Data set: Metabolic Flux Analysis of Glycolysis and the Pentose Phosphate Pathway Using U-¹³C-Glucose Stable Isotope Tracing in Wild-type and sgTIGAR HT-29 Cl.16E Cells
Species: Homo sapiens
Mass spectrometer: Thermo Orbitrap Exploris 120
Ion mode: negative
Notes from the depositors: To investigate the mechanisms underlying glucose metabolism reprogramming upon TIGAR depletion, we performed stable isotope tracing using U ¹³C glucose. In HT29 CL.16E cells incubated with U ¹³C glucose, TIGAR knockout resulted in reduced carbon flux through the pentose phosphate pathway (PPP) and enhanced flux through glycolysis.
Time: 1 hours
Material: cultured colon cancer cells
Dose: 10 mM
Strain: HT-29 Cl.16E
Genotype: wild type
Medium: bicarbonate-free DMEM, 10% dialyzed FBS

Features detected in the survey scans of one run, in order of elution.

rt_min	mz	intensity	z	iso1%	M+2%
5.64	990.128	2.8e5	1	43	-
5.64	968.146	2.7e5	1	42	-
5.64	210.008	2.6e5	-	-	-
5.64	973.163	2.6e5	1	68	-
5.64	657.105	2.3e5	-	-	-
5.64	337.055	2.2e5	-	-	-
5.64	70.904	2.2e5	-	-	-
5.64	118.993	2.1e5	-	-	-
5.64	658.108	2.0e5	-	-	-
5.64	202.079	1.4e6	-	-	-
5.64	89.024	7.3e5	1	7	16
5.64	698.059	3.9e5	-	-	-
5.64	156.030	3.6e5	-	-	-
5.64	131.035	3.5e5	-	-	-
5.64	553.097	3.2e5	-	-	-
5.64	671.060	3.0e5	1	35	-
5.64	168.043	8.0e5	-	-	-
5.64	341.046	4.9e5	-	-	-
5.64	131.026	2.5e5	-	-	-
5.65	133.014	1.7e6	1	4	-
5.65	128.035	1.1e6	1	8	11
5.65	422.046	5.4e5	1	24	-
5.65	115.004	4.9e5	-	-	-
5.65	130.051	2.9e5	-	-	-
5.65	439.011	2.1e5	-	-	-
5.65	85.029	9.2e5	-	-	-
5.65	101.024	5.3e5	-	-	-
5.65	103.040	4.6e5	-	-	-
5.65	131.026	4.3e5	-	-	-
5.65	251.004	3.0e5	-	-	-
5.65	521.014	2.0e5	-	-	-
5.66	78.959	1.8e6	-	-	-
5.66	194.906	1.0e6	-	-	-
5.66	243.099	2.3e5	-	-	-
5.66	168.043	1.0e6	-	-	-
5.67	417.986	1.6e6	-	-	-
5.67	160.025	1.5e6	1	7	8
5.67	412.970	1.2e6	-	-	-
5.67	116.035	4.8e5	-	-	-
5.67	87.009	4.5e5	-	-	-
